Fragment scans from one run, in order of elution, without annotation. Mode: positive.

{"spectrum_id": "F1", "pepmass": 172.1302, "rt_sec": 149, "peaks": [[83.0766, 36], [96.0723, 58], [105.0212, 43], [109.0957, 223], [116.9766, 52], [119.0789, 31], [131.0811, 29], [136.1228, 51], [137.0917, 31], [148.9897, 56], [150.0140, 31], [153.0173, 47], [153.0899, 58], [154.1188, 751], [155.1212, 80], [172.1305, 999]]}

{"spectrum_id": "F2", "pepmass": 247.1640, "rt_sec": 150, "peaks": [[83.0804, 41], [85.0230, 40], [86.0898, 40], [115.0459, 37], [121.1004, 52], [127.0715, 67], [157.0834, 93], [161.0600, 67], [169.0989, 38], [172.1335, 136], [175.0905, 74], [182.1168, 35], [185.1115, 38], [187.0942, 37], [197.1286, 50], [200.1634, 40], [205.0844, 123], [215.8053, 46], [227.1026, 81], [231.0706, 38], [234.0903, 43], [247.1642, 999]]}

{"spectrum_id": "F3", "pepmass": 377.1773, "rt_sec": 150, "peaks": [[119.0445, 34], [139.1108, 47], [149.0512, 77], [150.0599, 45], [151.0379, 43], [163.0811, 43], [165.1307, 45], [168.0557, 37], [193.0948, 48], [212.0526, 37], [248.0866, 38], [257.0839, 36], [260.0904, 49], [271.1152, 38], [308.1129, 38], [314.1285, 40], [315.0686, 65], [316.1384, 45], [319.1868, 36], [320.0968, 41], [375.1998, 110], [377.1789, 999]]}

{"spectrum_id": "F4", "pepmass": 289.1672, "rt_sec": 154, "peaks": [[93.0644, 413], [103.0407, 586], [120.0852, 426], [121.0604, 400], [125.0353, 586], [125.0933, 546], [133.0965, 826], [139.1053, 679], [159.0456, 426], [160.0948, 999], [161.1276, 413], [177.0373, 400], [193.1211, 812], [226.1819, 480], [228.1632, 426], [233.0431, 453], [235.1218, 493], [244.1872, 786], [253.1369, 906], [261.0762, 426], [278.0747, 600], [287.1324, 426]]}

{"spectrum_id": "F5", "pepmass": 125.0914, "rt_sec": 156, "peaks": [[79.0112, 39], [81.0644, 124], [83.0427, 73], [83.0802, 112], [84.9528, 73], [96.0861, 53], [97.0948, 87], [107.0768, 85], [108.0352, 51], [125.0916, 999]]}

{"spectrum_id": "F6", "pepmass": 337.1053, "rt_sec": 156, "peaks": [[87.0438, 18], [131.0750, 17], [141.0861, 12], [158.0892, 11], [170.9911, 13], [177.1085, 10], [207.1009, 14], [214.0708, 13], [230.0661, 11], [232.0661, 13], [243.1244, 11], [249.1108, 33], [266.0850, 11], [269.0870, 19], [281.0717, 10], [305.0991, 100], [306.0958, 29], [314.1007, 26], [318.0961, 11], [319.1578, 13], [335.1545, 29], [337.1037, 999]]}

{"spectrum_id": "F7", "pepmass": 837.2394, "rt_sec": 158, "peaks": [[156.0079, 198], [181.0465, 31], [249.1124, 105], [267.1200, 71], [285.0190, 999], [286.0231, 122], [287.0173, 399], [288.0153, 36]]}

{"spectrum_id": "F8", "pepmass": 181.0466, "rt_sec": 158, "peaks": [[123.0461, 30], [136.0728, 32], [137.0913, 28], [141.9543, 52], [143.0092, 23], [147.0814, 21], [150.0423, 34], [156.0406, 23], [160.0701, 32], [163.0368, 24], [163.0733, 21], [170.0765, 45], [171.0702, 26], [181.0461, 999]]}

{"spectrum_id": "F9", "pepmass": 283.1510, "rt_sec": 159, "peaks": [[121.0383, 73], [123.0368, 999], [125.0904, 73], [126.0504, 111], [129.0467, 67], [156.0083, 584], [161.1004, 136], [167.0641, 92], [195.0739, 80], [208.0627, 73], [213.1175, 75], [223.0940, 92], [225.1126, 147], [247.1343, 98], [263.1385, 186], [264.1308, 82], [265.1412, 243], [266.1517, 132], [267.1659, 82], [268.1824, 155], [281.1347, 86], [283.1483, 737]]}

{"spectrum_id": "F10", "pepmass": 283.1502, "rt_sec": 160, "peaks": [[80.0126, 141], [99.0387, 173], [121.0327, 235], [123.0379, 989], [127.1029, 126], [137.0555, 157], [155.0690, 167], [156.0072, 999], [161.0934, 141], [183.1022, 288], [189.0862, 136], [201.0444, 136], [207.0972, 146], [212.0627, 204], [225.1062, 277], [251.1292, 267], [263.1375, 905], [264.1407, 173], [265.1354, 811], [265.1712, 136], [267.1672, 141], [281.1431, 555]]}

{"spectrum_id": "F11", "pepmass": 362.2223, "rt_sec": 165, "peaks": [[80.0482, 206], [87.0406, 71], [89.0539, 499], [102.0608, 239], [124.0759, 277], [133.0812, 999], [134.0860, 67], [146.0931, 86], [155.0949, 118], [163.0693, 87], [164.1053, 105], [175.0981, 65], [177.1121, 504], [178.1117, 61], [182.0505, 63], [191.0848, 61], [199.1224, 69], [221.1370, 118], [249.1800, 48], [309.2029, 73], [327.1949, 71], [360.1861, 90]]}

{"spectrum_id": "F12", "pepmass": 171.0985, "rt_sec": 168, "peaks": [[79.0462, 57], [81.0631, 90], [83.0436, 33], [83.0790, 428], [87.0372, 33], [93.0622, 49], [97.0950, 902], [107.0820, 204], [125.0909, 999], [135.0802, 60], [143.1002, 61], [153.0920, 84], [171.1001, 76]]}

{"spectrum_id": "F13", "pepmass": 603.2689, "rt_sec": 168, "peaks": [[227.0561, 61], [245.0676, 127], [263.0773, 142], [291.1195, 47], [415.1631, 999], [416.1666, 129], [417.1614, 37]]}

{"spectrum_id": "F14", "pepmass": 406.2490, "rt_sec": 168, "peaks": [[80.0482, 349], [89.0534, 898], [90.0558, 85], [102.0614, 176], [120.0730, 52], [124.0754, 250], [131.0682, 47], [133.0818, 999], [134.0872, 62], [142.0872, 94], [146.0899, 252], [155.0956, 579], [166.0865, 71], [168.1046, 50], [177.1098, 688], [195.1210, 48], [199.1239, 167], [221.1358, 128], [243.1478, 96], [258.0836, 85], [265.1651, 57], [404.2153, 97]]}

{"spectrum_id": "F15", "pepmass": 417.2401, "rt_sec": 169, "peaks": [[89.0534, 857], [133.0829, 917], [134.0851, 158], [144.0736, 743], [155.0953, 130], [166.0869, 999], [177.1085, 430], [188.1007, 704], [210.1164, 281], [211.0921, 123], [220.0319, 114], [221.1374, 331], [232.1274, 382], [245.0680, 309], [254.1378, 203], [263.0751, 274], [265.1649, 110], [373.2143, 146], [401.1562, 133], [406.2448, 110], [415.0867, 142], [415.1678, 356]]}

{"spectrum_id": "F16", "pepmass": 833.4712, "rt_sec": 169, "peaks": [[133.0638, 11], [177.0892, 17], [181.0468, 11], [185.0911, 14], [263.1651, 10], [291.1726, 10], [295.1868, 11], [313.0876, 10], [355.1855, 14], [365.2145, 13], [496.1754, 17], [497.1026, 11], [497.1900, 14], [499.1988, 14], [569.3309, 10], [644.0198, 13], [739.5124, 11], [751.3190, 12], [811.5832, 10], [829.5080, 30], [831.2248, 19], [833.4709, 999]]}

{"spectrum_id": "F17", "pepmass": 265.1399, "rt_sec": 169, "peaks": [[107.0431, 8], [139.0717, 8], [148.0605, 6], [158.9485, 7], [172.9513, 6], [173.0931, 6], [179.0822, 6], [189.1274, 7], [191.0975, 7], [197.1168, 7], [202.1335, 6], [203.1506, 6], [205.1194, 8], [207.0951, 10], [209.1154, 61], [224.1000, 8], [228.1574, 6], [247.1659, 7], [249.1498, 35], [263.0948, 6], [263.1242, 18], [265.1404, 999]]}

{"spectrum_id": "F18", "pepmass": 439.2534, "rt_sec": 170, "peaks": [[87.0372, 134], [89.0537, 999], [124.0767, 85], [133.0813, 828], [134.0834, 74], [144.0726, 689], [155.0998, 80], [166.0866, 810], [168.1046, 80], [177.1102, 652], [188.1023, 808], [199.1251, 184], [210.1117, 262], [221.1343, 221], [232.1273, 245], [243.1509, 166], [254.1411, 250], [265.1572, 67], [276.1548, 66], [391.2000, 61], [437.2170, 237], [437.2510, 234]]}

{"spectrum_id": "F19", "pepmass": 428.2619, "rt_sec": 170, "peaks": [[80.0467, 163], [87.0370, 100], [89.0541, 818], [90.0584, 43], [102.0618, 338], [111.0704, 43], [124.0765, 122], [133.0817, 999], [146.0890, 117], [155.0956, 329], [164.1014, 79], [168.1034, 39], [177.1078, 550], [199.1248, 369], [221.1375, 93], [241.1415, 48], [253.1448, 40], [258.0896, 50], [265.1630, 91], [283.1722, 39], [425.2036, 39], [426.2365, 93]]}

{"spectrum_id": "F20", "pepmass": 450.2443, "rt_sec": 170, "peaks": [[87.0361, 17], [89.0529, 29], [133.0801, 19], [144.0716, 17], [166.0881, 49], [177.1080, 29], [188.1004, 27], [207.0644, 10], [210.1187, 13], [221.1380, 17], [232.1261, 10], [233.0737, 9], [254.1395, 17], [375.2024, 7], [389.1963, 8], [439.2500, 29], [439.7581, 8], [447.2335, 42], [447.7360, 78], [448.2296, 25], [448.7411, 36], [450.2438, 999]]}

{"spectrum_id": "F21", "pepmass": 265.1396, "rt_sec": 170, "peaks": [[85.0560, 19], [109.0930, 14], [123.0770, 14], [130.0409, 16], [135.0725, 14], [167.1109, 26], [187.1553, 17], [188.0825, 19], [197.1127, 16], [199.0226, 15], [204.0649, 14], [205.0831, 25], [207.1371, 23], [209.1144, 114], [231.0578, 15], [234.1115, 16], [246.1472, 21], [249.1047, 15], [249.1452, 21], [250.1068, 20], [263.1228, 31], [265.1390, 999]]}

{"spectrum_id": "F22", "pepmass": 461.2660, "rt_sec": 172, "peaks": [[87.0354, 163], [89.0541, 955], [90.0546, 205], [124.0755, 161], [133.0825, 999], [134.0834, 123], [144.0732, 892], [166.0881, 805], [177.1091, 738], [188.1004, 959], [210.1153, 500], [217.0978, 134], [221.1376, 334], [232.1274, 178], [233.0844, 134], [243.1492, 196], [249.1444, 154], [265.1618, 125], [298.6731, 134], [450.7698, 120], [459.2110, 156], [461.2626, 196]]}

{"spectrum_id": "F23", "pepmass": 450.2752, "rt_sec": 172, "peaks": [[87.0370, 120], [89.0539, 892], [90.0595, 64], [102.0619, 85], [124.0747, 200], [133.0808, 999], [146.0878, 252], [155.0975, 318], [168.1039, 112], [177.1102, 361], [178.1142, 96], [199.1196, 175], [200.1253, 61], [220.0998, 57], [221.1357, 159], [243.1511, 76], [261.1250, 57], [265.1627, 68], [305.1495, 68], [309.1870, 99], [391.2050, 55], [448.2533, 100]]}

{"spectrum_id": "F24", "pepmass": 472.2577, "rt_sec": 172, "peaks": [[89.0541, 155], [102.0635, 33], [124.0763, 73], [133.0821, 161], [144.0733, 41], [155.0943, 33], [175.0711, 22], [177.1087, 142], [199.1255, 44], [210.1126, 33], [232.1273, 45], [233.0740, 22], [254.1419, 19], [265.1448, 36], [265.1680, 27], [267.1535, 23], [461.2657, 56], [469.2466, 156], [469.7485, 67], [470.2459, 48], [470.2800, 27], [472.2562, 999]]}

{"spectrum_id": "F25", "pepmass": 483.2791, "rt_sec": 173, "peaks": [[89.0532, 865], [90.0583, 117], [124.0771, 74], [133.0811, 999], [144.0730, 570], [155.0937, 81], [166.0871, 699], [177.1087, 564], [188.1011, 477], [199.1205, 140], [210.1146, 488], [221.1370, 328], [232.1272, 309], [254.1391, 123], [276.1586, 88], [283.1521, 81], [283.1736, 76], [472.2905, 132], [480.2519, 110], [481.2491, 157], [481.2708, 152], [483.2803, 232]]}

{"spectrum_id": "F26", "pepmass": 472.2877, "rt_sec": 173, "peaks": [[80.0480, 105], [87.0378, 48], [89.0536, 540], [102.0652, 194], [124.0757, 391], [133.0813, 999], [134.0869, 49], [146.0897, 95], [155.0953, 347], [168.1031, 56], [177.1087, 539], [178.1109, 69], [199.1236, 143], [221.1353, 189], [233.0827, 55], [243.1499, 54], [265.1620, 82], [267.1474, 50], [469.2474, 158], [469.2740, 185], [469.7592, 53], [470.2663, 51]]}

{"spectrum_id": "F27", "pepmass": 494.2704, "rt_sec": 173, "peaks": [[89.0542, 34], [133.0806, 45], [144.0732, 23], [151.0351, 119], [166.0867, 44], [169.0468, 21], [177.1099, 23], [185.0762, 51], [188.0995, 45], [210.1140, 18], [232.1297, 29], [276.1545, 13], [283.1523, 29], [295.0805, 28], [313.0908, 25], [483.2767, 35], [483.7733, 16], [491.2596, 91], [491.7627, 51], [492.2622, 16], [492.7650, 13], [494.2702, 999]]}

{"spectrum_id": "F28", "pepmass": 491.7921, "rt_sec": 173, "peaks": [[87.0401, 365], [89.0542, 802], [124.0749, 161], [133.0802, 999], [144.0733, 827], [166.0861, 842], [169.0774, 158], [177.1076, 279], [188.1010, 695], [210.0965, 158], [218.1051, 294], [221.1370, 537], [232.1279, 337], [242.1504, 150], [254.1430, 258], [283.1518, 655], [284.1566, 147], [482.8866, 150], [483.2833, 591], [483.7791, 634], [484.3000, 326], [489.2379, 172]]}

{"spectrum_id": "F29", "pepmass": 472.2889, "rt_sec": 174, "peaks": [[87.0370, 102], [89.0541, 886], [102.0624, 214], [124.0752, 168], [131.0661, 161], [133.0814, 999], [146.0917, 215], [155.0957, 420], [164.1072, 55], [177.1101, 710], [178.1172, 62], [190.1237, 121], [199.1235, 193], [221.1324, 151], [233.0721, 87], [243.1489, 153], [451.7530, 59], [469.2411, 91], [469.2792, 204], [469.7534, 58], [470.2270, 80], [470.2795, 104]]}

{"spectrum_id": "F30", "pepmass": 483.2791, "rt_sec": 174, "peaks": [[89.0547, 999], [124.0770, 94], [133.0807, 667], [144.0727, 511], [151.0364, 76], [155.0926, 101], [166.0858, 554], [177.1095, 398], [188.0974, 382], [199.1245, 149], [210.1099, 297], [221.1391, 118], [232.1271, 285], [254.1390, 81], [265.1577, 97], [267.1451, 115], [276.1563, 88], [281.1424, 92], [331.1706, 85], [343.0347, 87], [481.2756, 345], [483.2800, 225]]}

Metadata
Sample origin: Homo sapiens
MS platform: maXis
Study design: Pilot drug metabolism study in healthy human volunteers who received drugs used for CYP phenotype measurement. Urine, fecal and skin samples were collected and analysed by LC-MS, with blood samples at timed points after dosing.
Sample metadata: material: skin; clinical group: healthy
Title: DrugMetabolism
Keywords: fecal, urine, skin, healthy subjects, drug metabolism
